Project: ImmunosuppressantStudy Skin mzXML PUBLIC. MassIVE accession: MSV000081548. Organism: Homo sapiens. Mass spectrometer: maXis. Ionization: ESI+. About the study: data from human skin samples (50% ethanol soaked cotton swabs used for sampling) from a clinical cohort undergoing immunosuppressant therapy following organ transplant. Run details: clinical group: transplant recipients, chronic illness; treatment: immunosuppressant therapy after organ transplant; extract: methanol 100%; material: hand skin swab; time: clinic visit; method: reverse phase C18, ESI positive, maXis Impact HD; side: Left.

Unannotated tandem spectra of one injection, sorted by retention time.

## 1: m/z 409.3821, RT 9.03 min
peak_list <- data.frame(mass = c(149.1336, 135.1165, 298.3511, 81.0684, 95.0838, 201.1249, 157.0963, 214.1665, 161.0941, 189.1606, 409.3761, 353.3163, 79.0564, 137.0922, 175.1096, 177.1648, 228.2755, 276.2867),
  RelativeIntensity = c(999, 855, 815, 802, 749, 749, 670, 670, 513, 513, 513, 486, 473, 473, 473, 473, 460, 460))

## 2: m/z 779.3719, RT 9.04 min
peak_list <- data.frame(mass = c(133.0856, 119.0521, 147.0470, 207.1046, 163.0786, 177.1123, 167.0548, 89.0591, 251.1305, 239.0931, 299.0606, 189.0938, 159.1017, 355.0678, 149.0449, 208.1082, 145.0674, 233.1210),
  RelativeIntensity = c(999, 778, 645, 627, 598, 531, 440, 401, 356, 323, 282, 274, 214, 189, 166, 163, 155, 141))

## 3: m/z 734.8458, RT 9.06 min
peak_list <- data.frame(mass = c(133.0854, 89.0588, 119.0518, 207.1051, 147.0472, 163.0782, 239.0957, 167.0554, 177.1128, 251.1306, 189.0936, 299.0614, 225.0440, 355.0696, 149.0450, 269.2475, 145.0680, 300.0614),
  RelativeIntensity = c(999, 874, 844, 704, 679, 607, 564, 366, 340, 324, 245, 242, 228, 204, 193, 175, 162, 133))

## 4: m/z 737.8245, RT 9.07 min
peak_list <- data.frame(mass = c(737.8240, 133.0854, 119.0515, 239.0947, 207.1042, 89.0594, 147.0480, 167.0559, 163.0787, 255.2315, 251.1301, 225.0428, 145.0687, 299.0606, 177.1121, 189.0930, 269.2478, 149.0438),
  RelativeIntensity = c(999, 48, 47, 38, 34, 34, 32, 26, 26, 23, 21, 19, 18, 18, 18, 14, 13, 11))

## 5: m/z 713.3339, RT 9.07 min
peak_list <- data.frame(mass = c(133.0857, 119.0522, 147.0472, 207.1048, 163.0790, 89.0590, 167.0551, 239.0954, 251.1309, 299.0621, 149.0434, 177.1120, 145.0683, 189.0940, 355.0699, 269.2470, 225.0433, 281.0514),
  RelativeIntensity = c(999, 932, 905, 767, 679, 584, 569, 525, 397, 363, 331, 314, 307, 297, 195, 168, 156, 124))

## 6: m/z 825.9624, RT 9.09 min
peak_list <- data.frame(mass = c(283.2630, 284.2668, 133.0860, 255.2324, 311.2940, 147.0468, 312.2972, 163.0782, 825.9617, 177.1094, 119.0518, 167.0570, 251.1293, 189.0958, 355.0681, 115.0747, 207.1057, 822.5753),
  RelativeIntensity = c(999, 252, 187, 178, 173, 105, 99, 97, 90, 85, 82, 63, 62, 58, 58, 56, 54, 51))

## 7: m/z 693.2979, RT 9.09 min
peak_list <- data.frame(mass = c(693.2966, 119.0515, 239.0951, 133.0848, 147.0467, 89.0583, 207.1047, 167.0563, 691.5070, 163.0775, 149.0454, 145.0678, 177.1136, 299.0638, 225.0431, 269.2520, 251.1304, 240.0934),
  RelativeIntensity = c(999, 63, 51, 50, 50, 46, 42, 40, 25, 22, 20, 18, 18, 18, 16, 16, 14, 13))

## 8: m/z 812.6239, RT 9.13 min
peak_list <- data.frame(mass = c(281.2478, 282.2513, 812.6243, 277.2167, 233.1903, 283.2618, 219.2119, 133.0856, 135.1169, 147.0784, 237.2200, 121.1014, 321.2419, 278.2194, 810.4629, 121.0656),
  RelativeIntensity = c(999, 200, 155, 109, 89, 87, 47, 33, 25, 24, 23, 23, 22, 22, 21, 20))

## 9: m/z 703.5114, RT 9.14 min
peak_list <- data.frame(mass = c(703.5109, 255.2320, 701.4976, 701.6232, 256.2372, 701.2897, 269.2469, 257.2370, 645.4529, 701.3903, 417.2255, 700.6245, 177.1145, 133.0869, 700.3807, 701.8736, 309.2771, 701.3544),
  RelativeIntensity = c(999, 40, 36, 30, 25, 23, 17, 17, 17, 14, 14, 12, 11, 11, 11, 10, 10, 10))

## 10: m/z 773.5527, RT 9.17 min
peak_list <- data.frame(mass = c(773.5535, 281.2481, 282.2506, 283.2571, 133.0853, 771.5520, 770.6101, 269.2471, 295.2617, 89.0608, 119.0512, 267.2294, 177.1116, 241.2199, 233.1869, 188.0992, 163.0800, 234.1930),
  RelativeIntensity = c(999, 45, 37, 19, 15, 10, 9, 9, 8, 7, 7, 7, 7, 7, 7, 6, 6, 6))

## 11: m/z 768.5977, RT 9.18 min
peak_list <- data.frame(mass = c(281.2476, 282.2505, 277.2163, 768.5944, 233.1901, 219.2100, 283.2603, 121.1004, 165.0908, 135.1159, 269.2472, 133.0859, 237.2199, 278.2191),
  RelativeIntensity = c(999, 213, 104, 101, 91, 75, 60, 40, 32, 31, 26, 26, 25, 23))

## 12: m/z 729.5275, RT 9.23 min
peak_list <- data.frame(mass = c(729.5271, 133.0845, 281.2481, 89.0589, 282.2499, 177.1118, 269.2486, 727.9830, 283.2603, 119.0523, 283.1741, 727.5000, 295.2622, 210.1139, 221.1390, 207.1059, 163.0766, 239.0963),
  RelativeIntensity = c(999, 45, 44, 40, 40, 37, 23, 22, 19, 19, 19, 18, 18, 18, 17, 16, 15, 15))

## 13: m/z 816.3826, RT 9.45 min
peak_list <- data.frame(mass = c(283.2634, 133.0857, 284.2668, 119.0522, 147.0471, 207.1051, 814.6387, 163.0790, 89.0592, 251.1316, 239.0950, 177.1122, 189.0940, 277.2169, 233.1898, 167.0546, 225.0430, 145.0675),
  RelativeIntensity = c(999, 295, 205, 195, 195, 194, 154, 142, 122, 121, 116, 91, 82, 64, 61, 57, 55, 49))

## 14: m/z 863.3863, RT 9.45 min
peak_list <- data.frame(mass = c(863.3862, 207.1049, 133.0859, 163.0792, 281.2479, 147.0469, 119.0524, 177.1128, 251.1308, 239.0947, 89.0592, 189.0950, 861.4587, 309.2774, 355.0671, 145.0664, 283.2646, 284.2678),
  RelativeIntensity = c(999, 158, 143, 107, 104, 104, 101, 84, 79, 62, 61, 53, 50, 50, 41, 40, 40, 38))

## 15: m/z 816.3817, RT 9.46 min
peak_list <- data.frame(mass = c(283.2632, 133.0858, 119.0519, 147.0472, 207.1048, 163.0784, 89.0587, 239.0953, 284.2670, 251.1306, 177.1119, 814.6376, 189.0944, 167.0549, 191.0736, 309.2769, 145.0679, 299.0623),
  RelativeIntensity = c(999, 603, 505, 451, 433, 397, 353, 289, 268, 242, 235, 159, 151, 147, 130, 129, 128, 126))

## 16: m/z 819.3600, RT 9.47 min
peak_list <- data.frame(mass = c(819.3591, 133.0858, 147.0477, 119.0520, 239.0956, 283.2620, 207.1057, 309.2793, 281.2485, 163.0780, 817.4509, 89.0596, 284.2650, 167.0547, 177.1136, 225.0442, 189.0945, 251.1298),
  RelativeIntensity = c(999, 76, 75, 64, 62, 54, 52, 50, 49, 49, 39, 34, 33, 30, 28, 28, 25, 25))

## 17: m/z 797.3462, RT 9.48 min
peak_list <- data.frame(mass = c(797.3454, 133.0859, 119.0518, 309.2786, 147.0471, 239.0951, 207.1058, 89.0590, 163.0782, 795.4370, 167.0564, 283.2626, 251.1313, 177.1118, 240.0969, 310.2847, 281.2481, 225.0427),
  RelativeIntensity = c(999, 47, 45, 34, 32, 32, 28, 28, 27, 25, 24, 23, 23, 20, 13, 13, 12, 12))

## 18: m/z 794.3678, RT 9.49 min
peak_list <- data.frame(mass = c(309.2781, 133.0856, 119.0523, 147.0471, 89.0587, 207.1046, 167.0548, 251.1315, 163.0783, 177.1126, 310.2803, 239.0941, 355.0673, 791.4181, 189.0927, 281.2468, 115.0756, 791.9209),
  RelativeIntensity = c(999, 695, 626, 583, 543, 513, 440, 405, 380, 283, 280, 263, 233, 233, 229, 226, 200, 171))

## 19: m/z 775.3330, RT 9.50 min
peak_list <- data.frame(mass = c(775.3322, 283.2632, 284.2670, 133.0854, 119.0524, 309.2788, 163.0791, 167.0549, 773.4229, 89.0590, 239.0930, 147.0462, 207.1054, 285.2685, 177.1115, 771.6104, 251.1298, 189.0922),
  RelativeIntensity = c(999, 128, 90, 75, 49, 48, 46, 35, 34, 31, 31, 31, 28, 27, 22, 22, 19, 16))

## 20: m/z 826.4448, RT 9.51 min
peak_list <- data.frame(mass = c(283.2634, 826.4407, 255.2318, 281.2467, 133.0860, 119.0519, 824.4522, 145.0679, 284.2664, 251.1310, 147.0484, 163.0800, 309.2787, 822.5710, 282.2495, 177.1104, 269.2471, 167.0536),
  RelativeIntensity = c(999, 823, 594, 395, 324, 253, 242, 231, 229, 206, 197, 189, 177, 169, 148, 146, 138, 137))

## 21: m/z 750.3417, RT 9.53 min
peak_list <- data.frame(mass = c(133.0858, 207.1049, 119.0518, 147.0475, 283.2619, 163.0786, 239.0965, 167.0559, 177.1117, 309.2792, 89.0601, 299.0646, 189.0933, 145.0668, 225.0421, 747.3978, 746.9031, 251.1324),
  RelativeIntensity = c(999, 923, 849, 762, 738, 678, 561, 554, 448, 441, 312, 312, 309, 307, 297, 279, 267, 240))

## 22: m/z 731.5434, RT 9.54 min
peak_list <- data.frame(mass = c(731.5430, 283.2624, 284.2666, 729.5288, 729.4003, 285.2679, 89.0587, 119.0517, 729.9066, 133.0852, 309.2777),
  RelativeIntensity = c(999, 35, 27, 11, 9, 8, 8, 7, 7, 7, 6))

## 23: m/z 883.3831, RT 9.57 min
peak_list <- data.frame(mass = c(133.0861, 207.1056, 147.0467, 119.0521, 163.0788, 89.0593, 251.1310, 177.1127, 269.2476, 189.0932, 145.0682, 281.2474, 167.0555, 239.0943, 233.1197, 225.0436, 159.1001, 252.1319),
  RelativeIntensity = c(999, 916, 882, 828, 770, 566, 477, 390, 367, 351, 315, 310, 252, 244, 203, 195, 185, 168))

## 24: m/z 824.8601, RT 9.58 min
peak_list <- data.frame(mass = c(119.0521, 133.0861, 147.0471, 207.1044, 283.2631, 163.0788, 297.2787, 281.2474, 239.0957, 251.1320, 255.2324, 177.1120, 89.0595, 822.5662, 167.0548, 145.0678, 189.0930, 822.2311),
  RelativeIntensity = c(999, 955, 801, 784, 660, 612, 576, 568, 508, 481, 478, 461, 406, 297, 282, 272, 261, 258))

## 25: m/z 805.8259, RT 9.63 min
peak_list <- data.frame(mass = c(804.3254, 805.8245, 283.2629, 803.4327, 803.9310, 227.2002, 255.2316, 147.0470, 802.9429, 133.0854, 163.0786, 119.0516, 239.0934, 802.4415, 281.2479, 803.5993, 207.1039, 89.0594),
  RelativeIntensity = c(999, 859, 172, 137, 105, 93, 76, 64, 60, 58, 51, 50, 45, 44, 37, 37, 36, 34))

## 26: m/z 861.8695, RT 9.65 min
peak_list <- data.frame(mass = c(119.0523, 207.1049, 133.0858, 269.2477, 147.0472, 163.0782, 281.2468, 251.1315, 89.0590, 177.1127, 239.0948, 189.0943, 145.0683, 233.1198, 299.0632, 225.0427, 167.0557, 221.0855),
  RelativeIntensity = c(999, 922, 890, 802, 760, 623, 491, 455, 430, 341, 333, 276, 246, 238, 227, 224, 203, 164))

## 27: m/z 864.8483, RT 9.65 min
peak_list <- data.frame(mass = c(864.8480, 863.3474, 119.0525, 862.9570, 133.0852, 269.2470, 862.4574, 207.1053, 281.2469, 147.0468, 163.0778, 251.1322, 283.2635, 89.0588, 177.1117, 861.9645, 239.0939, 861.4661),
  RelativeIntensity = c(999, 975, 113, 101, 79, 79, 74, 70, 67, 65, 60, 56, 55, 41, 39, 37, 30, 29))

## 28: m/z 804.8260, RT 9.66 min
peak_list <- data.frame(mass = c(804.8241, 283.2640, 119.0524, 255.2325, 281.2475, 802.9440, 207.1035, 147.0476, 802.4456, 133.0861, 167.0552, 163.0777, 802.5797, 239.0952, 89.0589, 355.0732, 284.2672, 801.5826),
  RelativeIntensity = c(999, 184, 138, 136, 105, 105, 90, 84, 81, 81, 74, 73, 63, 61, 58, 57, 50, 49))

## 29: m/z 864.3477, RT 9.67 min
peak_list <- data.frame(mass = c(864.3463, 133.0854, 862.4574, 119.0520, 147.0473, 207.1055, 281.2462, 283.2634, 89.0594, 163.0785, 177.1115, 269.2470, 251.1296, 239.0936, 861.9592, 309.2798, 233.1201, 167.0544),
  RelativeIntensity = c(999, 96, 92, 90, 88, 83, 66, 55, 53, 46, 41, 41, 41, 37, 33, 27, 26, 25))

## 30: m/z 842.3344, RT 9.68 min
peak_list <- data.frame(mass = c(842.3333, 840.4407, 133.0856, 119.0519, 269.2465, 281.2480, 163.0774, 147.0478, 207.1048, 283.2636, 839.9512, 89.0597, 251.1299, 177.1117, 239.0941, 167.0555, 839.6172, 225.0427),
  RelativeIntensity = c(999, 123, 92, 86, 84, 73, 70, 66, 63, 49, 46, 44, 42, 42, 39, 39, 35, 34))

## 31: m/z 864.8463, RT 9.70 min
peak_list <- data.frame(mass = c(864.8456, 862.4501, 862.9498, 269.2476, 133.0858, 281.2466, 119.0524, 89.0593, 163.0785, 167.0551, 207.1050, 255.2320, 283.2615, 147.0480, 861.4643, 282.2518, 239.0936, 251.1298),
  RelativeIntensity = c(999, 227, 219, 182, 139, 132, 119, 108, 107, 97, 86, 86, 82, 76, 66, 63, 57, 55))

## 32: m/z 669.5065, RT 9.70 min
peak_list <- data.frame(mass = c(669.5053, 283.2620, 667.4446, 667.7926, 309.2784, 255.2318, 333.1807, 284.2633, 385.2330, 667.5624, 211.0943, 565.3721, 666.7784, 667.1017, 313.2013, 345.2049, 666.5319, 167.1033),
  RelativeIntensity = c(999, 68, 60, 50, 48, 30, 28, 27, 27, 21, 20, 20, 19, 19, 18, 18, 17, 16))

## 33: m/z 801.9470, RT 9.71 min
peak_list <- data.frame(mass = c(281.2477, 255.2320, 283.2635, 799.0410, 133.0861, 309.2769, 798.7039, 799.3759, 119.0510, 799.7094, 798.0277, 189.0936, 799.6075, 147.0483, 311.2941, 284.2638, 798.9185, 799.3116),
  RelativeIntensity = c(999, 641, 563, 363, 304, 297, 297, 206, 200, 198, 195, 194, 193, 186, 185, 182, 165, 165))

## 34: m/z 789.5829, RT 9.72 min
peak_list <- data.frame(mass = c(789.5820, 309.2777, 255.2314, 227.1987, 297.2784, 269.2444, 310.2801, 133.0854, 281.2472, 283.2654, 147.0459, 119.0520, 207.1065, 284.2654, 787.5756, 307.2621, 298.2796, 177.1140),
  RelativeIntensity = c(999, 617, 371, 322, 295, 240, 235, 234, 198, 180, 169, 161, 130, 100, 94, 93, 90, 87))

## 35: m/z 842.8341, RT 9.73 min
peak_list <- data.frame(mass = c(841.3329, 842.8334, 840.4470, 840.4563, 840.9467, 133.0855, 281.2465, 207.1045, 119.0524, 269.2471, 177.1126, 147.0479, 163.0778, 149.0453, 167.0557, 283.2630, 255.2327, 89.0593),
  RelativeIntensity = c(999, 978, 143, 137, 136, 109, 109, 94, 92, 83, 63, 61, 60, 57, 57, 55, 52, 48))

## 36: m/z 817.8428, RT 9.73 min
peak_list <- data.frame(mass = c(269.2475, 283.2625, 281.2474, 119.0517, 147.0472, 207.1052, 89.0596, 133.0858, 309.2797, 815.5931, 163.0792, 167.0555, 270.2510, 251.1325, 297.2812, 177.1105, 225.0431, 239.0956),
  RelativeIntensity = c(999, 724, 685, 661, 631, 594, 568, 517, 482, 420, 335, 329, 291, 289, 281, 244, 241, 233))

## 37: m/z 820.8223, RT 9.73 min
peak_list <- data.frame(mass = c(820.8196, 819.3198, 818.4333, 283.2639, 281.2485, 269.2482, 818.9476, 147.0464, 817.4431, 119.0528, 817.9360, 163.0782, 177.1131, 133.0854, 255.2330, 167.0535, 251.1287, 207.1042),
  RelativeIntensity = c(999, 934, 244, 218, 196, 177, 173, 104, 95, 94, 89, 83, 82, 78, 76, 70, 65, 64))

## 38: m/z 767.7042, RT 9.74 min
peak_list <- data.frame(mass = c(133.0848, 177.1129, 283.2624, 309.2775, 144.0766, 221.1385, 283.1738, 207.1043, 89.0589, 255.2325, 167.0553, 189.0948, 297.2778, 269.2488, 188.1031, 239.0974, 299.0669, 166.0888),
  RelativeIntensity = c(999, 691, 525, 410, 362, 310, 306, 284, 279, 267, 242, 220, 199, 191, 180, 163, 143, 142))

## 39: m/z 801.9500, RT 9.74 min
peak_list <- data.frame(mass = c(283.2628, 281.2477, 255.2311, 798.3078, 798.8071, 799.8054, 798.7079, 799.0475, 799.3713, 309.2807, 256.2346, 133.0859, 284.2674, 799.3003, 733.5607, 227.2012, 798.3713, 311.2946),
  RelativeIntensity = c(999, 670, 603, 542, 519, 359, 311, 307, 286, 276, 273, 239, 234, 234, 202, 178, 172, 171))

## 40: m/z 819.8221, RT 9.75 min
peak_list <- data.frame(mass = c(819.8207, 281.2471, 269.2472, 283.2625, 133.0858, 147.0484, 817.4340, 163.0776, 119.0522, 89.0592, 207.1050, 817.9388, 284.2681, 270.2506, 255.2323, 189.0937, 239.0958, 177.1118),
  RelativeIntensity = c(999, 178, 162, 157, 121, 109, 105, 95, 93, 79, 71, 69, 67, 59, 57, 53, 46, 42))

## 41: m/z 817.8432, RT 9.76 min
peak_list <- data.frame(mass = c(269.2472, 119.0518, 283.2624, 147.0466, 133.0856, 207.1047, 281.2466, 163.0781, 239.0945, 251.1315, 255.2313, 89.0593, 167.0537, 297.2787, 177.1124, 309.2760, 208.1060, 270.2503),
  RelativeIntensity = c(999, 619, 619, 547, 532, 503, 429, 427, 364, 338, 325, 300, 272, 248, 224, 222, 187, 165))

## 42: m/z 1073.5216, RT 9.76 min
peak_list <- data.frame(mass = c(133.0859, 207.1043, 177.1126, 89.0589, 147.0477, 1073.5242, 163.0786, 251.1314, 159.1016, 119.0516, 189.0939, 233.1205, 115.0751, 221.1396, 145.0677, 309.2791, 239.0951, 295.1581),
  RelativeIntensity = c(999, 446, 422, 294, 280, 278, 268, 254, 249, 199, 196, 175, 139, 136, 120, 114, 105, 92))

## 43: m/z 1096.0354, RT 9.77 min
peak_list <- data.frame(mass = c(133.0861, 177.1117, 207.1051, 89.0587, 119.0508, 251.1313, 147.0467, 163.0786, 189.0945, 1096.0378, 221.1386, 233.1209, 295.1565, 166.0911, 299.0601, 145.0682, 159.1014, 175.0963),
  RelativeIntensity = c(999, 619, 466, 402, 381, 336, 311, 288, 278, 270, 187, 175, 172, 171, 169, 166, 153, 133))

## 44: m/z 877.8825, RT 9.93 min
peak_list <- data.frame(mass = c(877.8813, 133.0858, 119.0516, 147.0467, 207.1050, 163.0784, 89.0592, 251.1307, 239.0947, 177.1123, 189.0943, 167.0557, 145.0668, 233.1195, 269.2467, 225.0420, 159.1004, 144.0751),
  RelativeIntensity = c(999, 60, 36, 35, 32, 30, 30, 30, 17, 16, 13, 13, 11, 11, 9, 9, 8, 8))

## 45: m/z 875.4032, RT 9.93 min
peak_list <- data.frame(mass = c(133.0860, 207.1043, 147.0474, 119.0518, 163.0783, 251.1308, 89.0584, 177.1125, 189.0935, 239.0952, 145.0674, 167.0551, 159.1016, 233.1207, 299.0615, 269.2473, 149.0439, 115.0748),
  RelativeIntensity = c(999, 849, 737, 731, 543, 516, 403, 397, 278, 260, 257, 229, 217, 206, 157, 134, 132, 129))

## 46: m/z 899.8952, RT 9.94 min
peak_list <- data.frame(mass = c(899.8938, 133.0853, 207.1045, 163.0782, 147.0468, 119.0518, 89.0593, 239.0949, 177.1124, 225.0426, 189.0933, 167.0551, 251.1311, 145.0673, 159.1006, 269.2468, 221.1378, 166.0891),
  RelativeIntensity = c(999, 79, 43, 41, 39, 38, 36, 26, 24, 22, 22, 22, 22, 22, 15, 14, 14, 13))

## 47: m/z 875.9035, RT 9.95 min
peak_list <- data.frame(mass = c(133.0857, 207.1047, 147.0468, 119.0520, 163.0778, 251.1307, 177.1124, 89.0588, 167.0555, 239.0947, 189.0948, 145.0685, 221.1379, 225.0416, 875.9017, 355.0705, 115.0742, 159.1012),
  RelativeIntensity = c(999, 841, 817, 706, 582, 533, 515, 508, 415, 410, 350, 291, 220, 218, 186, 181, 179, 175))

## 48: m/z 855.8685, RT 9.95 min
peak_list <- data.frame(mass = c(855.8680, 133.0854, 147.0457, 207.1047, 119.0514, 163.0786, 89.0595, 239.0950, 189.0942, 251.1293, 225.0416, 226.9480, 177.1122, 167.0537, 120.0523, 145.0662, 355.0663, 299.0644),
  RelativeIntensity = c(999, 30, 26, 25, 22, 19, 18, 16, 16, 15, 12, 11, 10, 9, 8, 8, 8, 8))

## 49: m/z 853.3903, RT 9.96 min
peak_list <- data.frame(mass = c(207.1050, 133.0851, 119.0518, 89.0586, 177.1124, 147.0463, 251.1331, 145.0664, 167.0552, 163.0792, 134.0891, 239.0954, 226.9528, 208.1075, 269.2476, 159.1005, 221.1393, 233.1191),
  RelativeIntensity = c(999, 981, 830, 752, 723, 658, 653, 513, 494, 479, 349, 349, 336, 312, 299, 294, 268, 265))
